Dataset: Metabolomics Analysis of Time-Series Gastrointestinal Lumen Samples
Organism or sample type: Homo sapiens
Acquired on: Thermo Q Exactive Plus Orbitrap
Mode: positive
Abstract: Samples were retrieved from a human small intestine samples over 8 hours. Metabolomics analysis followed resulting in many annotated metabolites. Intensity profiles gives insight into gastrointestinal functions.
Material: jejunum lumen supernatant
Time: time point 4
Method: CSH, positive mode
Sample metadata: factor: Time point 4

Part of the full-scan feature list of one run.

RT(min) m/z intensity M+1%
2.23 506.360 5.7e5 -
2.23 1137.710 4.5e5 64
2.23 608.325 4.4e5 27
2.23 1331.403 3.4e5 189
2.23 1099.203 3.3e5 80
2.23 142.004 3.2e5 -
2.23 192.139 2.5e5 -
2.23 837.016 2.5e5 78
2.23 546.306 2.2e5 -
2.23 131.595 1.3e5 -
2.23 839.524 1.3e5 -
2.24 604.313 4.1e5 -
2.24 568.410 3.5e5 -
2.24 486.380 2.9e5 -
2.24 426.360 3.0e5 -
2.24 682.331 2.8e5 -
2.26 136.586 3.8e5 -
2.26 144.983 2.8e5 -
2.26 136.589 2.5e5 -
2.27 354.301 2.4e5 -
2.27 304.178 1.7e5 -
2.27 230.141 1.3e5 -
2.27 135.102 7.1e5 -
2.27 846.562 1.6e5 -
2.27 214.066 1.1e5 -
2.28 317.180 3.5e5 -
2.28 385.168 3.3e5 14
2.28 323.197 2.8e5 -
2.28 582.427 2.4e5 -
2.28 702.539 1.3e5 -
2.29 518.324 6.2e5 28
2.29 236.169 5.7e5 -
2.29 526.290 4.7e5 26
2.29 140.069 2.3e5 -
2.29 214.071 2.2e5 -
2.29 658.513 2.2e5 -
2.29 453.155 1.4e5 -
2.29 594.277 1.3e5 -
2.29 391.185 1.3e5 -
2.29 308.209 1.2e5 -
